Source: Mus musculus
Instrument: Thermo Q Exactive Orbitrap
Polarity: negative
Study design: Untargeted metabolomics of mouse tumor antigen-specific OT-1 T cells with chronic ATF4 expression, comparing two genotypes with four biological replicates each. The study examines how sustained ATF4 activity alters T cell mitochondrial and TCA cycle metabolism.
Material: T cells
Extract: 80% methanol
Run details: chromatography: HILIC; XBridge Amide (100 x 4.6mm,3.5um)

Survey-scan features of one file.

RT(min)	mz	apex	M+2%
14.11	563.969	4.8e4	-
14.11	201.088	2.1e4	-
14.11	118.030	2.0e4	-
14.13	301.984	5.2e4	-
14.13	282.479	3.7e4	-
14.13	251.469	3.1e4	-
14.13	206.082	3.0e4	-
14.13	173.118	2.1e4	-
14.16	281.480	3.0e5	-
14.16	442.017	2.5e5	-
14.16	78.959	2.2e5	-
14.16	482.980	6.7e4	-
14.16	543.965	6.3e4	-
14.16	260.488	4.9e4	-
14.16	603.974	3.4e4	-
14.16	91.055	2.2e4	-
14.16	541.914	2.0e4	-
14.19	130.128	1.0e5	-
14.22	88.937	1.4e5	-
14.22	115.942	3.0e4	-
14.22	175.072	2.3e4	-
14.22	75.028	2.2e4	-
14.25	89.047	1.5e5	-
14.25	89.034	8.0e4	-
14.25	156.998	4.2e4	-
14.28	127.001	8.4e4	-
14.28	129.061	2.7e4	-
14.28	252.978	2.3e4	-
14.28	85.066	2.1e4	-
14.31	130.048	1.0e5	-
14.31	187.098	7.3e4	-
14.31	224.104	4.3e4	-
14.31	157.123	3.3e4	-
14.31	145.041	3.2e4	-
14.31	170.082	2.5e4	-
14.31	124.051	2.1e4	-
14.34	89.003	1.0e5	-
14.34	130.103	5.9e4	-
14.34	211.072	2.5e4	-
14.34	141.062	2.3e4	-
14.34	89.010	2.3e4	-
14.34	138.056	2.2e4	-
14.36	89.034	8.2e4	-
14.36	89.001	7.2e4	-
14.36	184.038	2.7e4	-
14.42	559.940	5.4e4	-
14.42	128.187	2.6e4	-
14.42	131.229	2.5e4	-
14.42	164.065	2.2e4	-
14.42	100.040	2.1e4	-
14.42	135.895	2.0e4	-
14.45	130.126	9.6e4	-
14.45	89.201	3.2e4	-
14.48	89.022	3.4e5	-
14.48	130.082	2.6e5	-
14.48	301.483	2.0e5	-
14.48	271.472	1.3e5	-
14.48	116.067	8.2e4	-
14.51	272.471	2.8e4	-
14.54	142.975	4.1e4	-
14.54	132.057	2.3e4	-
14.57	89.015	9.4e4	-
14.59	127.001	7.0e4	-
14.59	173.093	3.2e4	-
14.59	129.060	2.9e4	-
14.59	112.004	2.5e4	-
14.59	163.015	2.2e4	-
14.62	89.114	5.4e4	-
14.62	130.245	3.8e4	-
14.62	131.054	2.8e4	-
14.62	338.989	2.3e4	-
14.62	201.088	2.0e4	-
14.65	89.015	8.9e4	-
14.65	115.051	6.6e4	-
14.65	130.070	6.2e4	-
14.65	284.267	2.9e4	-
14.65	205.072	2.5e4	-
14.65	267.233	2.5e4	-
14.65	144.041	2.2e4	-
14.68	156.998	5.0e4	-
14.68	178.051	2.2e4	-
14.71	89.047	1.4e5	-
14.71	130.126	9.6e4	-
14.71	141.011	4.2e4	-
14.71	130.066	2.2e4	-
14.71	232.082	2.0e4	-
14.74	239.077	3.9e4	-
14.74	99.045	3.4e4	-
14.74	149.024	3.1e4	-
14.74	134.054	2.5e4	-
14.74	192.088	2.5e4	-
14.77	167.035	3.9e4	-
14.77	189.067	2.2e4	-
14.80	130.082	2.6e5	-
14.80	89.034	9.6e4	-
14.80	130.104	7.4e4	-
14.80	388.944	2.3e4	-
14.80	180.042	2.1e4	-
14.82	89.113	2.9e5	-
14.82	130.243	2.1e5	-
14.82	156.997	4.6e4	-
14.82	119.039	4.1e4	-
14.82	195.114	2.9e4	-
14.82	180.078	2.4e4	-
14.82	207.051	2.3e4	-
14.85	116.068	7.6e4	-
14.85	119.031	3.7e4	-
14.85	176.093	2.1e4	-
14.88	116.076	7.5e4	-
14.88	276.949	2.2e4	-
14.88	128.902	2.2e4	-
14.91	89.002	1.4e5	-
14.91	92.928	3.5e4	-
14.91	208.073	2.5e4	-
14.91	131.076	2.5e4	-
14.91	118.041	2.4e4	-
14.94	89.047	1.6e5	-
14.94	173.101	3.6e4	-
14.94	129.210	3.2e4	-
14.94	252.978	2.4e4	-
14.97	138.031	2.5e4	-
14.97	170.057	2.2e4	-
15.00	89.113	2.6e5	-
15.00	88.937	2.1e5	-
15.00	129.933	1.3e5	-
15.00	89.034	8.8e4	-
15.00	118.900	2.5e4	-
15.03	88.936	2.8e5	-
15.03	129.931	1.8e5	-
15.03	89.015	9.1e4	-
15.03	227.140	7.7e4	-
15.03	115.940	6.6e4	-
15.03	241.181	2.1e4	-
15.03	170.046	2.1e4	-
15.06	89.034	1.1e5	-
15.06	147.066	9.8e4	-
15.06	129.052	2.5e4	-
15.08	124.052	3.0e4	-
15.08	131.066	2.7e4	-
15.08	164.065	2.2e4	-
15.08	135.895	2.0e4	-
15.11	89.022	3.5e5	-
15.11	88.937	1.8e5	-
15.11	116.068	8.0e4	-
15.11	127.001	7.1e4	-
15.11	295.140	2.2e4	-
15.14	156.984	2.3e4	-
15.17	130.051	3.1e5	-
15.17	89.035	7.2e4	-
15.17	182.057	2.3e4	-
15.20	140.012	1.1e5	-
15.20	156.998	4.2e4	-
15.20	119.039	3.9e4	-
15.20	96.987	2.4e4	-
15.23	130.047	1.1e5	-
15.23	89.201	2.7e4	-
15.26	89.002	1.6e5	-
15.26	167.083	2.2e4	-
15.29	131.093	6.7e4	-
15.29	113.061	2.9e4	-
15.29	115.076	2.1e4	-
15.29	143.108	2.0e4	-
15.31	116.068	8.9e4	-
15.31	126.056	5.4e4	-
15.31	119.030	4.6e4	-
15.31	129.051	4.0e4	-
15.31	128.030	3.7e4	-
15.31	181.062	3.1e4	-
15.31	156.984	2.7e4	-
15.31	274.119	2.6e4	-
15.34	130.082	2.8e5	-
15.34	169.992	2.4e4	-
15.34	138.030	2.1e4	-
15.37	89.016	6.4e4	-
15.37	269.212	5.0e4	-
15.37	356.104	3.6e4	-
15.37	192.088	2.3e4	-
15.37	200.129	2.2e4	-
15.40	89.002	1.7e5	-
15.40	168.043	5.7e4	-
15.40	160.040	2.9e4	-
15.40	190.051	2.7e4	-
15.40	137.996	2.6e4	-
15.40	92.026	2.4e4	-
15.40	130.066	2.2e4	-
15.40	152.035	2.1e4	-
15.46	89.113	3.3e5	-
15.46	130.051	3.1e5	-
15.46	116.203	8.5e4	-
15.46	89.034	8.0e4	-
15.46	89.015	7.2e4	-
15.46	186.077	4.9e4	-
15.46	156.998	4.8e4	-
15.46	225.124	3.7e4	-
15.49	187.109	7.6e4	-
15.49	154.051	2.8e4	-
15.49	175.072	2.2e4	-
15.52	130.082	2.5e5	-
15.52	116.067	8.2e4	-
15.52	89.044	3.7e4	-
15.52	278.929	2.6e4	-
15.52	118.041	2.1e4	-
15.54	129.061	3.4e4	-
15.54	184.061	2.1e4	-
15.57	154.027	1.4e5	-
15.57	129.019	1.2e5	-
15.57	126.905	7.3e4	-
15.57	130.098	4.2e4	-
15.57	241.119	3.3e4	-
15.57	124.050	2.1e4	-
15.60	156.998	4.8e4	-
15.60	128.040	3.1e4	-
15.60	237.061	2.3e4	-
15.63	119.031	3.7e4	-
15.63	131.076	2.9e4	-
15.63	90.019	2.3e4	-
15.63	152.047	2.3e4	-
15.69	89.113	2.9e5	-
15.69	128.187	2.4e4	-
15.69	131.229	2.1e4	-
15.72	88.936	2.9e5	-
15.72	129.931	1.9e5	-
15.72	115.940	6.8e4	-
15.72	89.033	6.2e4	-
15.72	127.883	2.3e4	-
15.75	135.012	3.9e4	-
15.78	131.076	3.1e4	-
15.78	115.942	2.5e4	-
15.80	131.084	1.1e5	-
15.80	116.076	8.5e4	-
15.80	130.071	5.4e4	-
15.80	276.950	2.1e4	-
15.83	89.022	3.5e5	-
15.83	89.113	2.3e5	-
15.83	130.127	1.1e5	-
15.83	89.034	8.9e4	-
15.83	130.104	5.8e4	-
15.83	116.105	3.9e4	-
15.83	129.210	2.4e4	-
15.83	178.051	2.2e4	-
15.83	119.070	2.1e4	-
15.86	89.047	1.6e5	-
15.86	116.077	3.9e4	-
15.86	140.841	2.6e4	-
15.86	138.030	2.1e4	-
15.86	135.066	2.1e4	-
15.86	265.075	2.0e4	-
15.89	130.095	8.0e4	-
15.89	131.054	2.7e4	-
15.92	160.061	6.3e4	-
15.92	128.040	3.3e4	-
15.92	131.076	2.9e4	-
15.92	128.030	2.8e4	-
15.92	173.118	2.4e4	-
15.92	118.041	2.3e4	-
15.95	89.027	3.1e5	-
15.95	127.001	5.7e4	-
15.95	156.998	4.5e4	-
15.95	72.993	2.8e4	-
15.95	282.252	2.4e4	-
15.95	170.082	2.1e4	-
16.01	190.108	3.0e4	-
16.01	243.098	3.0e4	-
16.03	130.083	2.3e5	-
16.03	128.902	2.4e4	-
16.03	278.986	2.0e4	-
16.06	89.114	2.0e5	-
16.06	88.937	1.9e5	-
16.06	130.244	1.2e5	-
16.06	113.036	5.6e4	-
16.06	163.040	4.1e4	-
16.06	128.030	3.2e4	-
16.06	156.030	2.4e4	-
16.09	89.002	1.6e5	-
16.09	89.044	3.4e4	-
16.09	127.997	2.4e4	-
16.09	170.046	2.3e4	-
16.09	119.000	2.2e4	-
16.12	60.020	3.0e4	-
16.12	94.925	2.0e4	-
16.15	129.052	2.5e4	-
16.21	130.082	2.3e5	-
16.21	88.936	1.9e5	-
16.21	108.902	3.0e4	-
16.21	131.046	2.4e4	-
16.21	198.113	2.2e4	-
16.24	89.048	1.4e5	-
16.24	62.021	3.3e4	-
16.24	103.023	2.9e4	-
16.26	116.067	7.6e4	-
16.26	89.033	4.2e4	-
16.26	544.679	3.6e4	-
16.26	254.968	3.5e4	-
16.26	574.692	2.0e4	-
16.29	89.015	8.8e4	-
16.29	130.071	5.9e4	-
16.32	159.086	8.4e4	-
16.32	388.945	3.0e4	-
16.35	127.001	5.6e4	-
16.35	156.998	5.4e4	-
16.35	94.030	2.6e4	-
16.38	132.946	1.2e5	-
16.38	119.039	4.0e4	-
16.38	297.243	2.0e4	-
16.41	88.936	1.6e5	-
16.41	101.061	2.7e4	-
16.44	151.040	9.6e4	-
16.44	116.076	8.1e4	-
16.44	130.069	5.7e4	-
16.44	338.989	3.0e4	-
16.44	234.098	2.3e4	-
16.47	89.047	1.6e5	-
16.47	129.933	1.4e5	-
16.47	131.084	1.2e5	-
16.47	130.128	1.2e5	-
16.47	89.034	9.1e4	-
16.47	116.067	6.9e4	-
16.47	130.104	5.8e4	-
16.47	115.942	5.2e4	-
16.47	116.106	3.7e4	-
16.47	189.088	2.1e4	-
16.49	88.936	3.5e5	-
16.49	130.243	2.1e5	-
16.49	155.046	4.5e4	-
16.49	227.104	3.6e4	-
16.49	131.076	3.2e4	-
16.49	124.051	2.6e4	-
16.49	129.777	2.2e4	-
16.52	89.022	4.0e5	-
16.52	89.113	3.5e5	-
16.52	130.082	2.5e5	-
16.52	129.931	2.0e5	-
16.52	116.067	8.5e4	-
16.52	115.940	7.5e4	-
16.52	116.203	7.5e4	-
16.52	119.031	4.7e4	-
16.52	128.030	3.4e4	-
16.52	128.187	2.7e4	-
16.52	128.902	2.7e4	-
16.52	131.229	2.5e4	-
16.52	141.011	2.4e4	-
16.52	130.914	2.3e4	-
16.52	156.984	2.3e4	-
16.55	182.057	2.1e4	-
16.58	89.002	1.8e5	-
16.58	89.046	9.1e4	-
16.61	89.113	2.8e5	-
16.61	89.034	1.0e5	-
16.61	196.994	5.5e4	-
16.64	88.937	1.9e5	-
16.64	119.039	4.2e4	-
16.64	295.025	2.6e4	-
16.67	129.019	1.2e5	-
16.67	250.981	1.2e5	-
16.67	293.028	7.4e4	-
16.67	89.015	7.0e4	-
16.67	165.019	6.4e4	-
16.67	252.978	4.4e4	-
16.67	90.031	2.7e4	-
16.67	141.193	2.5e4	-
16.70	207.088	2.7e4	-
16.70	175.061	2.1e4	-
16.70	187.042	2.1e4	-
16.70	297.243	2.1e4	-
16.70	132.057	2.0e4	-
16.72	123.020	2.5e4	-
16.72	140.841	2.3e4	-
16.75	129.933	9.7e4	-
16.75	117.069	4.7e4	-
16.75	240.135	3.2e4	-
16.75	319.130	2.2e4	-
16.78	119.030	4.2e4	-
16.78	132.868	3.7e4	-
16.81	237.061	2.1e4	-
16.84	130.051	3.2e5	-
16.84	89.113	2.7e5	-
16.87	131.066	3.0e4	-
16.90	131.082	1.5e5	-
16.90	75.008	2.4e4	-
16.90	130.067	2.1e4	-
16.93	89.113	1.4e5	-
16.93	130.244	7.9e4	-
16.93	118.900	2.0e4	-
16.95	145.062	4.8e4	-
16.98	88.936	2.2e5	-
16.98	89.002	1.7e5	-
16.98	157.051	4.3e4	-
16.98	169.062	3.5e4	-
16.98	255.107	2.7e4	-
16.98	209.081	2.6e4	-
16.98	132.067	2.4e4	-
17.01	156.998	4.5e4	-
17.01	625.708	3.5e4	-
17.01	131.076	3.3e4	-
17.01	143.083	2.7e4	-
17.01	60.020	2.4e4	-
17.04	145.070	4.5e4	-
17.07	271.081	3.7e4	-
17.07	96.987	2.3e4	-
17.10	184.061	2.3e4	-
